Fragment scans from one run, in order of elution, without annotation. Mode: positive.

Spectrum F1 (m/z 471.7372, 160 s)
++++ (above 50% of base peak): 86.0987 / 132.1027. +++ (15-50%): 246.1040 / 296.1504 / 349.6522 / 386.1368 / 397.1921 / 453.1897. ++ (4-15%): 288.1058 / 316.1352.

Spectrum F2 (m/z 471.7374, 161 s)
++++ (above 50% of base peak): 86.0982 / 132.1026. ++ (4-15%): 133.1037 / 163.0667 / 233.1384 / 238.9708 / 245.1825 / 310.0652 / 370.9511 / 454.1959.

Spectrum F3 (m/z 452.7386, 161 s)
++++ (above 50% of base peak): 209.1676 / 263.1386 / 264.1406 / 430.7422 / 435.3222. +++ (15-50%): 296.0592 / 322.1650 / 376.0945 / 413.9316 / 450.2283.

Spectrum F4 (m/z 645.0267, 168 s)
++++ (above 50% of base peak): 270.9776 / 299.0728 / 334.1855 / 336.0819 / 442.8993 / 469.0212 / 509.3584 / 533.3051 / 550.4537 / 585.3458.

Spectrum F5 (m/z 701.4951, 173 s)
++++ (above 50% of base peak): 644.0108 / 701.4876. ++ (4-15%): 83.0219 / 182.0801 / 351.9908 / 416.8963 / 451.8550 / 612.9713 / 644.9892 / 645.0234.

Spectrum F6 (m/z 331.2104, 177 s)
++++ (above 50% of base peak): 331.2096. +++ (15-50%): 255.1152 / 301.1233. ++ (4-15%): 209.0007 / 210.1370 / 218.9706 / 241.0957 / 255.2005 / 283.1110 / 288.9541.

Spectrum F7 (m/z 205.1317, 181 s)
++++ (above 50% of base peak): 205.1341. ++ (4-15%): 162.0822 / 178.1194 / 179.1276 / 196.1298. + (below 4%): 139.0049 / 144.9946.

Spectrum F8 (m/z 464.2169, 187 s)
++++ (above 50% of base peak): 297.1241 / 464.2214. ++ (4-15%): 184.0743 / 238.1049 / 269.1207 / 308.1823 / 370.1366 / 376.1748 / 399.7444 / 424.0235.

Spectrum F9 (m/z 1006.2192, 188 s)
++++ (above 50% of base peak): 644.0145. +++ (15-50%): 645.0219. ++ (4-15%): 287.0387 / 306.1175 / 644.0701 / 692.8954 / 825.6108 / 895.8679 / 958.4506 / 1004.0291.

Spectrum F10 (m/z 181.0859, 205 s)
++++ (above 50% of base peak): 181.0877. +++ (15-50%): 163.0775. ++ (4-15%): 111.0779 / 153.0542 / 164.0778 / 165.0932.

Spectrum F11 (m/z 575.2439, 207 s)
++++ (above 50% of base peak): 399.2137 / 575.2512. +++ (15-50%): 382.2073 / 400.2234. ++ (4-15%): 381.2032 / 401.2227 / 452.8746 / 454.3089 / 473.3082 / 532.1759.

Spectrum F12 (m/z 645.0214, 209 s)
++++ (above 50% of base peak): 490.2679 / 577.2510 / 645.0212. +++ (15-50%): 188.0705 / 274.8318 / 311.2774 / 424.7930 / 431.0658 / 472.3040 / 598.1194.

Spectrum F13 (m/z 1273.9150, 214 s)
++++ (above 50% of base peak): 230.1188 / 762.3993 / 1026.2443 / 1196.9214 / 1218.6989 / 1236.5677 / 1263.3140 / 1265.4067 / 1271.0792 / 1273.9093.

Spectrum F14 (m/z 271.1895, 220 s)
++++ (above 50% of base peak): 271.1877. ++ (4-15%): 123.1181 / 138.0484 / 185.0160 / 195.1480 / 240.2392. + (below 4%): 146.9324.

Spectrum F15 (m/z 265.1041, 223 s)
++++ (above 50% of base peak): 265.1072. ++ (4-15%): 113.9877 / 223.0121 / 241.0942 / 249.1812 / 256.7817 / 260.1114.

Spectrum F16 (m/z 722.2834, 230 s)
++++ (above 50% of base peak): 299.1396 / 418.1443 / 704.2766. +++ (15-50%): 287.1415 / 300.1404 / 406.1357 / 419.1438 / 705.2708. ++ (4-15%): 420.1411 / 634.0413.

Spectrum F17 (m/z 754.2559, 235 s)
++++ (above 50% of base peak): 299.1384 / 584.2643. +++ (15-50%): 286.1317 / 287.1368 / 300.1406 / 438.1181 / 450.1158 / 468.1311 / 585.2648. ++ (4-15%): 451.1097.

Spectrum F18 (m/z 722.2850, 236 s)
++++ (above 50% of base peak): 299.1385. +++ (15-50%): 436.1517 / 437.1522. ++ (4-15%): 83.0227 / 239.0840 / 438.1440 / 438.1693 / 537.9778 / 581.7293 / 639.0495.

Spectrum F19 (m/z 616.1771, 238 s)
++++ (above 50% of base peak): 616.1755. +++ (15-50%): 331.9596 / 396.9464 / 435.9757. ++ (4-15%): 232.9173 / 336.8905 / 397.9766 / 401.2254 / 540.0112 / 574.7229.

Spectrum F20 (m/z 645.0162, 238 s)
++++ (above 50% of base peak): 206.9331 / 294.8416 / 296.8917 / 299.1327 / 317.9824 / 426.8717 / 492.9732 / 529.4543 / 547.2281 / 645.0189.

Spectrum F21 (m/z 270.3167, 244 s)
++++ (above 50% of base peak): 270.3179. +++ (15-50%): 186.2231. ++ (4-15%): 97.0527 / 238.1324 / 245.0188 / 263.1615.

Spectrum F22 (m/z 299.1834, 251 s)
++++ (above 50% of base peak): 299.1847. ++ (4-15%): 253.1764 / 275.9077 / 297.1628.

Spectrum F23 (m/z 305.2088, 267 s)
++++ (above 50% of base peak): 305.2075. ++ (4-15%): 91.0562 / 155.1863 / 207.1693 / 223.8552 / 285.1287 / 291.1321.

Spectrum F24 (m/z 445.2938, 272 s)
++++ (above 50% of base peak): 271.2050. +++ (15-50%): 253.1972 / 272.2138. ++ (4-15%): 82.9475 / 121.1025 / 159.1198 / 171.1186 / 254.1983 / 427.2543 / 428.3562.

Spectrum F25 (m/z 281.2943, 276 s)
++++ (above 50% of base peak): 281.2949. ++ (4-15%): 90.9756 / 137.0623 / 161.1300 / 169.1528 / 209.0842 / 263.2230.

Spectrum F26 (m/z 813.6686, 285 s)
++++ (above 50% of base peak): 184.0732. +++ (15-50%): 525.3050. ++ (4-15%): 140.0685 / 185.0821 / 256.8336 / 269.0331 / 372.8547 / 381.2973 / 715.0164 / 769.9649.

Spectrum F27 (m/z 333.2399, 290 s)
++++ (above 50% of base peak): 333.2406. ++ (4-15%): 80.9534 / 121.1012 / 215.1353 / 237.8778 / 276.8784 / 286.9264 / 289.1695 / 299.2363 / 331.2682.

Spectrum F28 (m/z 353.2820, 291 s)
++++ (above 50% of base peak): 331.3014. +++ (15-50%): 313.2922 / 332.3051 / 353.2786. ++ (4-15%): 112.0636 / 131.0880 / 163.1210 / 313.8135 / 313.9109 / 349.3110.

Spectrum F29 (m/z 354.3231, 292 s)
++++ (above 50% of base peak): 331.3079. +++ (15-50%): 295.2834 / 332.2995 / 354.3242. ++ (4-15%): 95.0169 / 107.0535 / 122.0700 / 245.2275 / 272.1592 / 338.3377.

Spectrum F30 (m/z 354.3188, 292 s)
++++ (above 50% of base peak): 331.3008. +++ (15-50%): 77.0069 / 113.0792 / 117.0750 / 313.2887 / 332.3117 / 349.3246 / 354.3159. ++ (4-15%): 319.2236 / 338.3343.

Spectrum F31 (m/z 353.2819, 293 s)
++++ (above 50% of base peak): 331.3038. +++ (15-50%): 75.0278 / 313.2980. ++ (4-15%): 77.0082 / 95.0177 / 125.0195 / 148.0866 / 251.0029 / 289.1679 / 328.0082.

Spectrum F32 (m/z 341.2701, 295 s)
++++ (above 50% of base peak): 341.2674. ++ (4-15%): 197.9373 / 273.8444 / 311.3102 / 325.1259.

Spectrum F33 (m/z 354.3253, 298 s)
++++ (above 50% of base peak): 331.3043. +++ (15-50%): 131.0910 / 313.2905 / 332.3059 / 354.3202. ++ (4-15%): 75.0297 / 77.0024 / 198.7687 / 314.3024 / 349.3074.

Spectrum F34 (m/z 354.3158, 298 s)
++++ (above 50% of base peak): 331.3030. +++ (15-50%): 145.1036 / 313.2985 / 354.3161. ++ (4-15%): 93.0402 / 117.0725 / 191.9847 / 210.0823 / 332.3048 / 350.3299.

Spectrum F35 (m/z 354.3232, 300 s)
++++ (above 50% of base peak): 331.3032 / 354.3191. +++ (15-50%): 79.0247 / 131.0952 / 147.0851 / 295.2828 / 313.2949 / 332.3092. ++ (4-15%): 99.0627 / 349.3157.

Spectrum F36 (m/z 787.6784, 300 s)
++++ (above 50% of base peak): 184.0752. +++ (15-50%): 787.6701. ++ (4-15%): 376.0434 / 381.1938 / 394.8982 / 425.2890 / 545.0536 / 597.1767 / 650.7321 / 673.1945.

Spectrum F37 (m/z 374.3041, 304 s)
++++ (above 50% of base peak): 374.3075. ++ (4-15%): 231.1704 / 262.2526 / 283.2570 / 312.2439 / 317.2175 / 331.3128 / 338.2982 / 351.8252 / 370.0836.

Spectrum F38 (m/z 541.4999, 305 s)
++++ (above 50% of base peak): 541.5043. ++ (4-15%): 213.0411 / 229.0864 / 241.1494 / 274.1462 / 311.2886 / 337.1616 / 431.9573 / 470.7436 / 539.4318.

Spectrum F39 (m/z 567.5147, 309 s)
++++ (above 50% of base peak): 567.5205. +++ (15-50%): 282.2835 / 299.3055 / 310.3135 / 327.3370 / 373.2110 / 549.5013 / 565.5646. ++ (4-15%): 315.1230 / 438.3360.

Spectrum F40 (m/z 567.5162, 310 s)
++++ (above 50% of base peak): 567.5165. +++ (15-50%): 282.2792 / 299.3025 / 310.3073 / 311.3103 / 327.3358 / 549.4994 / 565.5699. ++ (4-15%): 277.1499 / 343.1312.

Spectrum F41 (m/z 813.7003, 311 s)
++++ (above 50% of base peak): 184.0732. ++ (4-15%): 353.2596 / 795.6702 / 811.5916. + (below 4%): 107.9685 / 125.0010 / 185.0735 / 367.9977 / 488.6563 / 810.5538.

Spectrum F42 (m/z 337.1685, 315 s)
++++ (above 50% of base peak): 337.1677. +++ (15-50%): 189.0061 / 199.0036 / 211.0279 / 253.0692 / 335.1590. ++ (4-15%): 173.9215 / 185.0113 / 187.0009 / 195.0395.

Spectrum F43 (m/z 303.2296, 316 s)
++++ (above 50% of base peak): 303.2331. ++ (4-15%): 102.0574 / 123.1152 / 146.0660 / 180.1049 / 220.8726 / 230.8796 / 246.8628 / 264.9754 / 283.2643.

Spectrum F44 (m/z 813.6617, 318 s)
++++ (above 50% of base peak): 184.0739. ++ (4-15%): 185.0740 / 811.6658. + (below 4%): 268.1217 / 292.9554 / 666.3520 / 809.4075.

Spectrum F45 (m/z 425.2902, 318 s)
++++ (above 50% of base peak): 425.2885. ++ (4-15%): 184.8917 / 337.2178 / 387.3615. + (below 4%): 232.8870 / 241.0505 / 291.2347 / 324.0072 / 387.7797 / 389.9410.

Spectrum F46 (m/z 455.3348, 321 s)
++++ (above 50% of base peak): 455.3357. ++ (4-15%): 123.0427 / 228.2065 / 263.2346 / 391.2660 / 453.4051. + (below 4%): 230.0962 / 387.3312 / 407.2454 / 413.1909.

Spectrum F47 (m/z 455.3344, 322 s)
++++ (above 50% of base peak): 455.3335. ++ (4-15%): 119.9579 / 137.0982 / 268.9019 / 302.8100 / 403.3508 / 421.4527 / 446.1571 / 447.8517 / 453.3846.

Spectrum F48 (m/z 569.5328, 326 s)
++++ (above 50% of base peak): 569.5311. ++ (4-15%): 317.2520 / 551.5283 / 553.5210. + (below 4%): 283.2817 / 299.2421 / 552.5340 / 554.5292 / 566.5751 / 567.3892.

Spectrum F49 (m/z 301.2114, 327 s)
++++ (above 50% of base peak): 301.2089. +++ (15-50%): 258.2522. ++ (4-15%): 83.0887 / 109.1013 / 136.1203 / 220.9008 / 222.2333 / 239.8907 / 257.2418 / 285.2981.

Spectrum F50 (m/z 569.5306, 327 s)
++++ (above 50% of base peak): 569.5317. +++ (15-50%): 566.5814. ++ (4-15%): 189.0171 / 283.2814 / 310.3194 / 375.3286 / 407.3157 / 551.4506 / 567.4046 / 567.5847.

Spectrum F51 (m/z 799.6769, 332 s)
++++ (above 50% of base peak): 184.0727. +++ (15-50%): 80.9479 / 437.1964 / 438.1937 / 799.6653. ++ (4-15%): 381.2956 / 382.3136 / 542.4070 / 616.9808 / 795.6689.

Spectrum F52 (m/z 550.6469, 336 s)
++++ (above 50% of base peak): 173.1351 / 298.3435 / 337.2951 / 381.2664 / 421.2884 / 464.7102 / 481.3129 / 532.3962 / 547.3904 / 548.4390.

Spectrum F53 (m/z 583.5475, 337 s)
++++ (above 50% of base peak): 299.1390 / 583.5450. +++ (15-50%): 183.0957 / 258.1351 / 300.1454 / 333.1617 / 381.3041 / 450.1145 / 495.3385 / 553.6115.

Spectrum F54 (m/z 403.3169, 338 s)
++++ (above 50% of base peak): 403.3219. ++ (4-15%): 90.9834 / 107.9762 / 148.9930 / 253.1718 / 314.7623 / 356.2393 / 373.2989 / 378.2745 / 384.3379.

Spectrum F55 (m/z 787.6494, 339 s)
++++ (above 50% of base peak): 184.0741. ++ (4-15%): 605.5340 / 787.6540. + (below 4%): 140.0686 / 185.0750 / 263.2310 / 315.1916 / 587.5574 / 615.4329 / 784.5934.

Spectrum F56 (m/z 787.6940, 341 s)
++++ (above 50% of base peak): 184.0739. ++ (4-15%): 617.4750. + (below 4%): 390.3247 / 534.4428 / 599.0831 / 615.4611 / 619.4722 / 622.4480 / 784.0056 / 784.4673.

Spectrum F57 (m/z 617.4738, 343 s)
++++ (above 50% of base peak): 615.4573 / 617.4805. ++ (4-15%): 225.9365 / 232.9235 / 269.9334 / 329.9587 / 335.2160 / 337.2306 / 540.0073 / 585.4222.

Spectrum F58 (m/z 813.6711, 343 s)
++++ (above 50% of base peak): 184.0733. +++ (15-50%): 813.6771. ++ (4-15%): 124.9994 / 811.5991. + (below 4%): 195.1408 / 383.2003 / 660.4467 / 809.6556 / 810.4401 / 811.6682.

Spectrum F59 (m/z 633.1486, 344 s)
++++ (above 50% of base peak): 633.1486. ++ (4-15%): 223.0594 / 357.0774 / 372.1074 / 373.0972. + (below 4%): 299.0762 / 355.0705 / 358.0774 / 371.0975 / 616.4717.

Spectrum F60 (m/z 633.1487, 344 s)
++++ (above 50% of base peak): 633.1483. ++ (4-15%): 373.0978. + (below 4%): 223.0652 / 332.1065 / 355.0668 / 356.0709 / 357.0645 / 371.0939 / 372.1006 / 631.4321.

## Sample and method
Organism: Homo sapiens
Acquired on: maXis
Study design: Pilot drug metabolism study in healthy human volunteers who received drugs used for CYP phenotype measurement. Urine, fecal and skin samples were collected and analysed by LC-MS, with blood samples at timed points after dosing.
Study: DrugMetabolism
Repository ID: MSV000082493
